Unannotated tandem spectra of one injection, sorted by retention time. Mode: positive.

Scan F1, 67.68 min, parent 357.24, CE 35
269.255 31
271.200 42
283.198 33
313.195 24
321.107 106
339.268 999
348.284 40

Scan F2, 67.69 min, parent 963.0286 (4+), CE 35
548.053 46
872.362 56
900.641 120
905.873 123
919.615 190
934.047 317
1036.753 80
1137.627 109
1207.518 134
1378.746 88
1764.250 109
1835.578 79
1926.793 226
1944.449 372
1946.746 202
1953.930 999
1955.829 89
1961.335 59
1964.773 264
1969.627 139
1979.458 124
1982.060 89
1984.448 63
1988.600 75
1990.351 69
1993.087 797
1998.628 691
1999.824 238

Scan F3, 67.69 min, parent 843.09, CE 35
357.231 733
475.362 397
499.576 544
616.564 641
686.108 449
726.251 244
729.328 120
751.115 327
772.896 250
779.578 999

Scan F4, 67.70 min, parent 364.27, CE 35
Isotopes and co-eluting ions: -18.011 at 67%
134.997 109
148.882 58
165.042 138
172.928 26
183.170 24
187.014 42
188.945 37
200.842 47
203.101 28
217.152 82
227.128 67
234.923 160
250.840 101
259.270 81
269.055 32
271.320 71
273.168 44
305.212 999
315.213 380
319.389 24
320.260 117
323.219 26
328.758 240
332.719 192
335.240 26
336.183 58
346.388 739
347.171 979

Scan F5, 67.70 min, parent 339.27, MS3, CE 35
114.997 72
118.798 51
135.324 49
147.082 38
161.034 237
168.791 91
174.894 44
179.016 44
196.809 84
209.133 52
211.278 77
213.200 34
243.216 127
245.205 95
255.116 119
257.314 104
260.518 81
267.277 179
271.264 69
303.475 95
311.134 215
321.388 999
323.471 25

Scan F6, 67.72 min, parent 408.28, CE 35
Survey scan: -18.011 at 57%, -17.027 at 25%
122.833 90
127.080 55
180.186 152
198.774 97
211.223 40
213.245 164
227.181 88
246.019 82
247.215 48
255.147 70
256.220 63
271.222 41
301.182 38
323.254 67
325.204 57
326.074 53
329.014 69
337.131 111
341.238 448
347.360 43
354.399 81
356.676 114
359.445 199
363.366 40
367.165 171
373.054 339
384.994 44
391.349 999

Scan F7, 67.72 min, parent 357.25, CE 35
293.206 33
321.281 84
339.245 999

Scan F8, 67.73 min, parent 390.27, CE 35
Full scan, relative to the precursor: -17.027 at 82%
169.145 48
178.933 48
198.893 83
253.189 41
254.748 24
273.276 38
284.341 27
298.295 21
314.785 36
323.105 119
337.331 69
341.368 999
345.107 32
354.318 125
355.329 261
359.270 185
367.043 44
372.342 176
373.258 246

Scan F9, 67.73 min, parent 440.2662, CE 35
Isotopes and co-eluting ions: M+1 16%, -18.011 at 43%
137.045 88
145.081 97
147.058 47
163.131 70
165.911 187
211.858 67
241.001 164
253.115 257
281.271 185
294.235 64
309.945 188
313.109 65
339.310 87
350.904 81
353.416 197
355.289 77
366.302 136
373.289 61
380.369 74
387.238 267
394.162 88
398.984 192
404.731 182
408.942 124
421.145 259
422.120 999
423.022 205
431.747 265

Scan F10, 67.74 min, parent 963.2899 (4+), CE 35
847.796 140
898.909 197
900.187 392
919.400 261
934.172 401
1036.890 320
1094.697 126
1137.292 410
1207.596 413
1208.424 158
1352.369 129
1835.590 170
1862.213 160
1898.807 299
1922.421 267
1932.298 133
1932.922 594
1946.794 164
1957.413 202
1961.323 221
1962.541 252
1967.800 999
1972.180 125
1978.848 207
1983.825 780
1990.576 171
1996.368 139
1997.152 567

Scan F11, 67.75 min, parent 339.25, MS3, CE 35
159.028 38
170.864 32
175.380 23
203.025 39
215.167 38
241.165 20
245.113 62
269.218 21
283.255 24
297.110 28
303.417 99
311.198 24
321.332 999
332.419 28

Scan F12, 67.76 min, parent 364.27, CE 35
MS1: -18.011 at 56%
108.971 58
124.889 103
137.036 72
147.012 135
151.141 45
167.124 104
195.133 99
201.199 231
203.185 129
243.165 50
245.727 82
251.313 45
269.121 71
275.029 110
276.955 96
278.215 92
289.175 68
304.711 336
305.356 605
310.037 64
315.207 227
321.254 132
328.241 156
332.917 76
335.286 122
346.221 834
347.227 999
350.110 117

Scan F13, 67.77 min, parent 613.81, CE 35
276.872 153
337.686 127
365.052 173
367.303 300
397.781 382
400.161 301
414.395 85
423.104 52
447.296 93
456.150 284
480.819 129
483.355 244
486.699 82
491.785 92
494.136 67
519.282 88
531.162 380
536.527 118
547.273 52
553.673 178
559.543 62
560.718 148
567.494 110
568.964 439
582.326 92
595.273 999
596.394 601

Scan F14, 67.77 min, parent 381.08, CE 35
151.938 30
209.142 60
212.868 21
223.098 26
230.990 22
237.028 62
247.177 36
251.125 46
267.193 23
277.333 44
279.280 41
291.229 39
292.897 30
295.249 49
308.134 29
318.107 23
321.345 34
323.276 48
331.106 51
345.183 54
353.156 32
362.250 95
363.345 999
364.319 61

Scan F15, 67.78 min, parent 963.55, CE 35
562.208 182
609.163 230
634.594 62
711.898 233
742.402 67
797.240 355
801.805 127
864.612 242
866.723 128
868.010 96
898.794 62
900.711 144
903.748 151
905.450 128
919.322 950
921.811 216
933.714 999

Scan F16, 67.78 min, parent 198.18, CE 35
68.928 118
72.004 82
82.946 916
90.965 71
92.949 275
95.031 194
96.972 999
99.942 272
101.897 81
106.919 603
108.928 157
110.853 713
114.030 233
121.044 407
124.895 149
134.131 98
135.091 360
136.038 64
138.966 197
151.941 220
156.017 119
156.941 239
161.953 67
163.177 290
170.198 90
177.165 151
177.921 62
180.074 677

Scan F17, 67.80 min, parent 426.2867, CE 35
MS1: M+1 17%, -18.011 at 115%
157.086 34
161.086 32
197.191 44
202.965 46
211.242 66
213.180 100
241.150 25
259.184 133
270.929 31
285.165 106
308.179 34
311.127 57
331.175 56
340.667 58
342.197 145
350.398 73
351.853 133
358.941 80
367.285 27
378.183 102
380.182 118
382.014 62
383.816 97
385.859 75
391.114 379
392.157 38
408.200 999
409.456 273

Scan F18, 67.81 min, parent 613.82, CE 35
225.142 183
250.963 155
312.263 330
405.301 235
426.172 107
471.558 232
476.990 232
484.266 117
508.668 117
511.264 128
520.516 147
535.922 164
565.285 137
567.244 903
582.222 206
595.415 999

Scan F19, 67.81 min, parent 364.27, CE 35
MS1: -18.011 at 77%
135.005 61
159.152 92
166.180 76
177.208 64
201.066 34
202.925 57
209.221 24
231.256 83
233.051 67
237.244 94
245.008 23
268.077 86
279.108 94
305.301 504
311.153 137
315.048 159
320.281 38
328.223 209
329.140 107
332.848 90
346.120 321
347.162 999

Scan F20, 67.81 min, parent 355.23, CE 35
225.174 44
261.196 39
267.273 22
283.250 24
311.193 23
313.782 458
319.392 36
327.200 35
337.177 999

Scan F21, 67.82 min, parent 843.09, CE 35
462.286 511
657.957 999
683.937 270
766.193 877
797.468 876
805.059 684
812.587 998
824.636 695

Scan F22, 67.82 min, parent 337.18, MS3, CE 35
107.141 56
118.934 62
121.005 84
142.929 44
145.003 20
147.232 24
159.088 29
195.392 50
211.067 114
215.175 34
221.192 22
231.160 23
236.976 36
241.229 21
243.371 179
249.161 119
253.313 69
259.342 23
261.303 136
263.367 61
269.390 29
291.331 23
293.575 74
295.503 37
296.145 36
301.161 91
309.472 69
319.217 999

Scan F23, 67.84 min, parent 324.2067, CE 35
212.100 23
268.178 999

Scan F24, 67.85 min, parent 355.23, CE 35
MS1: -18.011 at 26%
224.992 33
228.909 25
313.872 337
319.271 28
337.255 999
346.355 24

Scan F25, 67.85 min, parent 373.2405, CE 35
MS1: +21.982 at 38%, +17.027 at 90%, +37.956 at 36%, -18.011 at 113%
125.055 21
140.945 64
157.048 101
183.080 32
187.234 32
210.975 21
221.104 85
222.976 25
227.243 29
231.292 41
243.072 58
257.127 25
270.824 85
278.963 57
281.116 151
295.292 37
311.371 42
313.240 107
319.226 20
327.407 28
328.151 24
329.388 38
337.269 210
342.221 36
349.682 23
355.256 999
356.234 32
361.903 90

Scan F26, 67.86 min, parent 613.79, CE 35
221.277 224
326.202 335
362.920 248
373.328 104
405.433 144
418.012 167
466.353 308
481.370 345
483.476 94
498.701 104
505.379 475
513.140 364
515.201 377
516.227 103
524.983 431
526.577 311
542.920 586
553.139 910
554.801 999
576.975 189
582.143 281
586.503 500
594.870 315
596.314 963

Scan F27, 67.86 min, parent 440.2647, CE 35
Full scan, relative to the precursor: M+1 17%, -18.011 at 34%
140.817 39
146.999 49
246.980 119
265.221 38
276.108 131
283.112 57
289.203 70
294.961 40
307.291 322
315.195 85
321.240 70
323.159 109
332.916 33
341.264 179
345.208 191
351.359 61
362.362 38
366.391 156
369.394 46
383.176 102
386.988 143
394.284 35
396.032 61
403.252 58
419.916 139
422.157 999
423.027 95
431.451 354

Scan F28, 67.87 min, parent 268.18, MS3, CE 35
212.132 999
252.241 91

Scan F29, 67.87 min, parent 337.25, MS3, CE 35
124.792 21
130.835 30
145.061 49
167.333 22
173.045 37
177.309 70
185.193 25
202.940 30
211.116 52
215.097 30
231.132 32
239.074 59
243.445 144
251.323 26
261.207 33
265.115 69
290.990 60
295.428 64
301.644 21
309.177 40
319.324 999

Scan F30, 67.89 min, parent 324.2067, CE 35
212.181 25
268.153 999

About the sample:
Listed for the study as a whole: food metagenome, blank sample
MS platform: LTQ-FT (Thermo Fisher Scientific)
This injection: organism: food metagenome; food: Yogurt
Data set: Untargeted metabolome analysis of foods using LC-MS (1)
